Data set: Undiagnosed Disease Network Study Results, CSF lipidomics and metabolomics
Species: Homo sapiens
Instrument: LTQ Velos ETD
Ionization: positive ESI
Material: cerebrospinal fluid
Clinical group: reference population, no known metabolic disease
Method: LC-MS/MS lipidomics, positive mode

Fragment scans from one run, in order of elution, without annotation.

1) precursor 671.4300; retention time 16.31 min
{"peaks": {"425.147": 7, "431.285": 8, "487.370": 12, "497.352": 8, "503.387": 8, "541.354": 9, "553.288": 8, "559.355": 37, "583.417": 6, "597.581": 7, "611.406": 38, "612.537": 100, "613.559": 28, "615.454": 21, "635.376": 8, "653.566": 13, "654.691": 6, "671.421": 98}}

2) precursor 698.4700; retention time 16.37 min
{"peaks": {"311.302": 6, "470.500": 6, "561.386": 7, "582.385": 5, "610.133": 9, "611.370": 100, "613.279": 16, "635.313": 6, "638.385": 14, "639.383": 14, "640.189": 8, "652.396": 5, "654.947": 5, "663.377": 7, "668.433": 6, "679.373": 7, "680.456": 20, "681.558": 32}}

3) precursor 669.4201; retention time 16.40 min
{"peaks": {"162.897": 9, "253.243": 10, "281.177": 7, "325.246": 8, "367.161": 11, "383.228": 18, "469.288": 9, "497.472": 11, "539.385": 17, "581.297": 14, "595.320": 12, "609.415": 28, "611.218": 100, "611.961": 8, "613.174": 8, "621.413": 9, "651.154": 28, "652.265": 12}}

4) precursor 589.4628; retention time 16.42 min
{"peaks": {"325.288": 3, "399.446": 5, "421.215": 3, "431.437": 3, "457.318": 3, "469.457": 6, "500.985": 5, "529.063": 7, "530.454": 10, "531.435": 100, "544.384": 4, "545.274": 4, "553.453": 4, "557.323": 5, "570.770": 4, "571.494": 16, "581.369": 3, "582.234": 3}}

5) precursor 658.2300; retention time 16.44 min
{"peaks": {"163.061": 6, "237.080": 100, "238.081": 30, "239.077": 40, "311.099": 5, "312.100": 2, "313.097": 5}}

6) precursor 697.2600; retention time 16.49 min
{"peaks": {"227.214": 19, "395.162": 25, "547.230": 40, "567.545": 27, "579.237": 21, "609.250": 50, "611.563": 27, "612.273": 50, "612.997": 28, "623.513": 29, "633.888": 19, "637.252": 85, "638.484": 41, "639.283": 56, "661.393": 30, "679.421": 100, "680.688": 47, "689.001": 19}}

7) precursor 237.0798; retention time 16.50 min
{"peaks": {"104.124": 30, "109.108": 4, "123.111": 4, "135.081": 5, "159.175": 6, "177.126": 21, "179.171": 18, "191.127": 9, "193.087": 6, "201.239": 12, "209.127": 13, "219.231": 100, "220.247": 4}}

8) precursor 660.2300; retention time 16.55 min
{"peaks": {"163.061": 7, "165.058": 5, "237.080": 94, "238.081": 54, "239.077": 100, "240.078": 22, "241.073": 11, "312.101": 2, "313.096": 7, "314.098": 3}}

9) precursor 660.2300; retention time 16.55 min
{"peaks": {"237.097": 4, "238.096": 2, "239.067": 6, "609.366": 3, "610.586": 16, "611.214": 100}}

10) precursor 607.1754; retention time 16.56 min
{"peaks": {"149.046": 18, "163.061": 100, "181.072": 18, "207.033": 6, "221.085": 9, "225.044": 17, "237.080": 56, "239.096": 3, "241.038": 4, "281.052": 29, "297.046": 4, "299.063": 22, "311.099": 22, "341.019": 5, "355.071": 5, "359.031": 4, "385.119": 4, "495.268": 16}}

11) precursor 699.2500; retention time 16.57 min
{"peaks": {"121.116": 5, "146.982": 20, "164.922": 5, "280.761": 5, "284.793": 5, "291.051": 5, "311.297": 10, "378.734": 5, "390.237": 6, "416.812": 5, "429.427": 5, "516.477": 77, "519.178": 6, "540.403": 6, "562.778": 6, "608.239": 6, "629.756": 5, "640.471": 100}}

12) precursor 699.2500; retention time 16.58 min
{"peaks": {"516.495": 5, "548.933": 2, "569.289": 5, "611.406": 2, "639.516": 6, "640.553": 100, "653.590": 3, "654.725": 5, "680.599": 2, "681.538": 8, "682.586": 3}}

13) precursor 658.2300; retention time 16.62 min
{"peaks": {"163.061": 8, "237.080": 100, "238.081": 29, "239.077": 41, "311.099": 4, "313.096": 2}}

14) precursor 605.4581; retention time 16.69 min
{"peaks": {"255.161": 15, "265.127": 23, "266.272": 15, "357.179": 15, "469.331": 19, "475.359": 26, "517.310": 15, "529.417": 17, "531.533": 15, "545.258": 95, "546.231": 33, "547.287": 41, "561.317": 17, "569.297": 14, "570.364": 17, "573.562": 16, "587.309": 100, "588.279": 49}}

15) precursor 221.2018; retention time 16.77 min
{"peaks": {"111.062": 8, "133.079": 11, "136.144": 7, "159.163": 13, "161.177": 15, "162.057": 7, "163.136": 23, "165.067": 12, "180.220": 6, "203.245": 100, "204.145": 20}}

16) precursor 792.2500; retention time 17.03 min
{"peaks": {"184.137": 7, "281.140": 5, "355.090": 4, "357.236": 4, "371.065": 7, "372.261": 5, "373.221": 4, "431.170": 9, "445.227": 6, "447.193": 6, "503.161": 13, "504.185": 9, "505.133": 24, "521.362": 8, "741.622": 4, "743.161": 100, "756.688": 6, "757.310": 19}}

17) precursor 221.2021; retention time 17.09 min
{"peaks": {"109.105": 7, "133.113": 10, "151.160": 4, "161.175": 18, "161.971": 5, "163.152": 8, "165.197": 10, "175.218": 17, "179.094": 21, "185.150": 4, "193.200": 12, "203.181": 100, "204.107": 15}}

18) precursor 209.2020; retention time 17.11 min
{"peaks": {"100.109": 13, "113.045": 7, "124.125": 11, "133.173": 4, "135.138": 6, "139.101": 26, "149.028": 46, "150.900": 10, "152.123": 36, "163.155": 11, "166.156": 4, "167.182": 43, "172.980": 3, "177.200": 4, "181.172": 8, "191.103": 100, "192.247": 20, "206.207": 5}}

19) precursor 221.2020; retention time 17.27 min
{"peaks": {"109.120": 7, "113.037": 5, "121.001": 6, "123.126": 5, "135.147": 8, "137.173": 5, "155.167": 4, "159.071": 6, "161.126": 21, "163.206": 18, "164.181": 4, "175.189": 16, "177.138": 4, "179.149": 17, "193.076": 6, "203.127": 100, "204.076": 16}}

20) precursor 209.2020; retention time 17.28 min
{"peaks": {"109.147": 4, "113.071": 8, "121.141": 4, "133.157": 3, "135.123": 4, "139.139": 26, "149.109": 61, "150.173": 3, "151.174": 18, "153.175": 17, "163.167": 15, "167.086": 41, "177.181": 3, "181.145": 6, "182.228": 63, "191.108": 100, "192.204": 24}}

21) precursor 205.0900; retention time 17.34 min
{"peaks": {"120.129": 3, "131.094": 2, "135.172": 11, "145.075": 28, "149.031": 100, "159.165": 9, "161.210": 17, "163.206": 11, "164.005": 10, "177.215": 30, "187.174": 43, "201.195": 8, "203.175": 3}}

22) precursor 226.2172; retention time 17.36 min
{"peaks": {"100.076": 50, "122.152": 5, "123.164": 11, "136.153": 6, "141.175": 29, "142.176": 2, "150.150": 20, "166.133": 63, "167.173": 100, "168.160": 12, "169.217": 11, "184.176": 7, "208.200": 33, "209.194": 15}}

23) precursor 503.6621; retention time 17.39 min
{"peaks": {"123.118": 1, "184.171": 1, "503.663": 100}}

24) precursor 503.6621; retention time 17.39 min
{"peaks": {"402.755": 100, "404.270": 21, "447.651": 42}}

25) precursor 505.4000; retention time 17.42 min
{"peaks": {"504.440": 1, "504.475": 1, "504.508": 1, "504.542": 1, "504.666": 100, "504.784": 1, "504.817": 1, "504.851": 1, "504.886": 1, "505.669": 17}}

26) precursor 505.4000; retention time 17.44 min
{"peaks": {"347.522": 12, "363.560": 7, "364.543": 12, "403.617": 28, "404.579": 100, "405.574": 25, "448.561": 7, "497.017": 3}}

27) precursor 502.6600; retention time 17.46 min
{"peaks": {"184.226": 15, "361.694": 18, "401.788": 100, "447.656": 16, "485.378": 24}}

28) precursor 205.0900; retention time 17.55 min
{"peaks": {"109.102": 4, "123.127": 5, "143.129": 3, "144.086": 16, "145.189": 14, "147.090": 3, "149.084": 100, "159.086": 11, "163.098": 33, "164.044": 21, "175.203": 4, "185.136": 3, "187.222": 73, "199.853": 3, "200.934": 4, "202.249": 3}}

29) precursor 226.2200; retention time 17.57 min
{"peaks": {"100.123": 84, "129.166": 3, "141.140": 45, "150.124": 23, "152.177": 3, "164.070": 3, "165.161": 4, "166.127": 93, "167.141": 100, "168.210": 19, "180.207": 9, "181.221": 2, "182.231": 3, "194.036": 5, "207.069": 3, "208.257": 40, "209.201": 30}}

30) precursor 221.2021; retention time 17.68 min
{"peaks": {"125.134": 10, "133.042": 8, "137.046": 5, "147.143": 6, "151.195": 10, "159.052": 6, "161.157": 13, "162.116": 9, "175.008": 15, "177.164": 19, "179.210": 23, "193.142": 19, "203.150": 100, "204.152": 29}}

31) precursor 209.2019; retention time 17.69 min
{"peaks": {"113.139": 5, "121.108": 7, "122.132": 2, "123.135": 5, "137.161": 3, "149.130": 51, "151.162": 9, "163.170": 11, "165.059": 2, "167.207": 36, "173.140": 4, "182.218": 52, "191.098": 100, "192.249": 21, "206.166": 2}}

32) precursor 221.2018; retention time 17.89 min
{"peaks": {"113.107": 1, "136.179": 1, "161.186": 2, "161.995": 1, "163.142": 3, "175.216": 2, "177.121": 1, "203.163": 11, "221.199": 100}}

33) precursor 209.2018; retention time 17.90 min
{"peaks": {"124.135": 22, "125.150": 4, "137.065": 3, "139.141": 29, "149.040": 47, "151.196": 7, "152.166": 38, "153.136": 19, "163.089": 8, "167.180": 34, "181.225": 9, "182.187": 69, "182.823": 3, "191.051": 100}}

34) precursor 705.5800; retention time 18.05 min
{"peaks": {"184.042": 100, "185.052": 26, "186.058": 8, "686.572": 6, "687.586": 11}}

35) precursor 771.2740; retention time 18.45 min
{"peaks": {"126.119": 5, "162.020": 5, "162.956": 100, "184.074": 59, "210.981": 4, "222.078": 4, "255.961": 4, "294.363": 4, "343.222": 4, "549.491": 6, "550.492": 5, "668.683": 5, "711.435": 22, "712.446": 11}}

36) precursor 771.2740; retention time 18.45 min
{"peaks": {"587.485": 4, "588.545": 2, "711.530": 100, "712.521": 53}}

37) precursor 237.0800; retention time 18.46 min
{"peaks": {"104.120": 41, "119.014": 4, "123.147": 4, "138.139": 15, "140.120": 4, "159.080": 5, "166.207": 10, "177.174": 20, "179.182": 20, "180.233": 8, "181.210": 5, "191.100": 11, "195.191": 6, "219.138": 100, "220.251": 11}}

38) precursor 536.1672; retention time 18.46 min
{"peaks": {"147.066": 14, "149.046": 47, "167.056": 6, "221.085": 14, "223.065": 10, "225.044": 3, "239.096": 4, "281.052": 100, "299.063": 70, "326.967": 12, "341.019": 17, "344.978": 17, "355.072": 3, "359.030": 11, "415.039": 53, "503.109": 3}}

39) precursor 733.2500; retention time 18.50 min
{"peaks": {"184.070": 100, "185.130": 4, "237.168": 3, "238.112": 2, "239.096": 2, "682.544": 2, "683.427": 10, "684.269": 88}}

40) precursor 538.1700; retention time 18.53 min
{"peaks": {"147.066": 23, "149.045": 87, "151.042": 24, "221.085": 15, "223.066": 13, "281.052": 86, "282.053": 45, "283.049": 100, "299.063": 66, "300.063": 30, "301.060": 80, "328.964": 18, "343.016": 20, "346.975": 30, "361.028": 17, "415.038": 12, "416.040": 15, "417.036": 80}}

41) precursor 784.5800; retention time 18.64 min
{"peaks": {"184.050": 100, "185.039": 23, "186.041": 10}}

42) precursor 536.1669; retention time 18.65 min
{"peaks": {"147.066": 13, "149.046": 48, "167.056": 9, "221.085": 12, "223.064": 11, "225.044": 3, "239.096": 4, "281.052": 100, "299.063": 75, "326.968": 12, "341.019": 18, "344.978": 19, "355.070": 3, "359.031": 12, "415.039": 57, "503.107": 3}}

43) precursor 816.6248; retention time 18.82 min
{"peaks": {"478.309": 25, "502.428": 64, "631.575": 39, "632.815": 8, "633.541": 12, "675.722": 38, "688.860": 7, "755.666": 9, "756.533": 19, "757.521": 53, "758.624": 54, "780.565": 40, "781.634": 19, "785.590": 8, "797.777": 20, "798.927": 31, "799.678": 100, "807.244": 10}}

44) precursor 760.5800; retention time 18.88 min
{"peaks": {"183.993": 100, "184.994": 19, "186.025": 2}}

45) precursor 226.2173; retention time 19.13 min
{"peaks": {"100.127": 100, "101.005": 3, "124.106": 4, "126.141": 4, "136.168": 6, "141.135": 49, "150.186": 31, "166.087": 98, "184.222": 15, "208.076": 35}}

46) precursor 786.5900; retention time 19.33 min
{"peaks": {"184.018": 100, "185.020": 25, "186.103": 9, "727.550": 7}}

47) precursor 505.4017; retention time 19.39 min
{"peaks": {"342.298": 12, "345.161": 12, "417.331": 18, "420.144": 11, "429.375": 11, "431.309": 9, "445.246": 45, "446.410": 10, "447.280": 49, "449.462": 9, "461.292": 9, "469.243": 15, "475.518": 11, "486.728": 15, "487.416": 59, "488.353": 58, "496.929": 100, "497.576": 17}}

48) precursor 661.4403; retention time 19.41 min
{"peaks": {"493.253": 21, "549.316": 77, "605.379": 100, "661.441": 48}}

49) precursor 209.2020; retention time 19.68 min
{"peaks": {"100.134": 20, "113.097": 4, "124.144": 17, "125.162": 3, "133.177": 4, "135.130": 4, "137.142": 3, "149.134": 48, "151.157": 11, "153.144": 14, "163.213": 8, "166.194": 7, "167.061": 38, "168.058": 3, "181.171": 7, "182.206": 60, "191.051": 100, "192.206": 26}}

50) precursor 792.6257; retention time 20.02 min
{"peaks": {"104.107": 24, "125.000": 4, "146.983": 2, "184.074": 100, "262.254": 14, "478.331": 14, "774.585": 5}}

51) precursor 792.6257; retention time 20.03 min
{"peaks": {"184.025": 14, "262.321": 6, "478.349": 26, "479.384": 3, "521.464": 2, "612.622": 14, "630.661": 6, "651.532": 21, "663.863": 5, "664.676": 5, "733.465": 22, "734.588": 22, "756.737": 4, "757.741": 4, "762.448": 2, "763.268": 2, "774.630": 100, "775.720": 4}}

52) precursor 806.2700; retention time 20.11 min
{"peaks": {"163.061": 3, "223.064": 3, "237.080": 100, "238.081": 26, "239.077": 26, "311.100": 6}}

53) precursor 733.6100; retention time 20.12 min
{"peaks": {"184.039": 100, "185.068": 23, "186.057": 8, "714.698": 4, "715.723": 11}}

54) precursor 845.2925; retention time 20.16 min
{"peaks": {"309.383": 13, "473.337": 18, "478.355": 77, "479.339": 22, "504.439": 98, "505.496": 30, "506.465": 16, "562.503": 14, "588.453": 52, "589.471": 15, "760.737": 53, "774.665": 100, "783.721": 12, "784.772": 68, "785.719": 65, "786.569": 32, "815.052": 26, "827.853": 14}}

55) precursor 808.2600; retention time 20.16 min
{"peaks": {"146.981": 3, "163.061": 5, "184.074": 5, "237.081": 100, "238.081": 47, "239.077": 68, "240.078": 13, "241.074": 7, "264.270": 8, "265.273": 4, "311.099": 5, "312.100": 3, "313.098": 5}}

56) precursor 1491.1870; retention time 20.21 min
{"peaks": {"731.707": 50, "732.687": 15, "745.697": 4, "760.702": 63, "761.679": 23, "774.695": 9, "775.798": 3, "943.774": 100, "944.760": 36}}

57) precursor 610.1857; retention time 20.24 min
{"peaks": {"147.067": 4, "149.046": 15, "221.086": 31, "239.096": 10, "267.001": 11, "281.053": 19, "285.011": 22, "299.063": 13, "326.968": 3, "344.979": 3, "355.072": 100, "400.987": 16, "415.039": 10, "418.998": 5, "489.058": 3}}

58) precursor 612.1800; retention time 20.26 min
{"peaks": {"149.046": 21, "221.085": 34, "222.086": 10, "223.082": 15, "239.096": 11, "267.000": 9, "281.053": 15, "283.050": 12, "285.011": 20, "286.011": 8, "287.008": 16, "299.063": 11, "301.060": 10, "355.072": 62, "356.072": 36, "357.069": 100, "402.984": 19, "417.036": 14}}

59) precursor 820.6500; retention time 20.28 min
{"peaks": {"125.000": 2, "146.983": 14, "184.074": 100, "478.330": 5, "504.349": 8, "577.520": 13, "599.503": 9, "602.316": 4, "637.519": 3, "723.502": 5, "739.468": 3, "782.566": 4, "798.539": 7}}

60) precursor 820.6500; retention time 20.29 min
{"peaks": {"184.081": 15, "504.302": 6, "637.659": 3, "749.604": 6, "761.560": 19, "762.689": 17, "782.638": 100, "783.697": 33, "803.681": 3}}
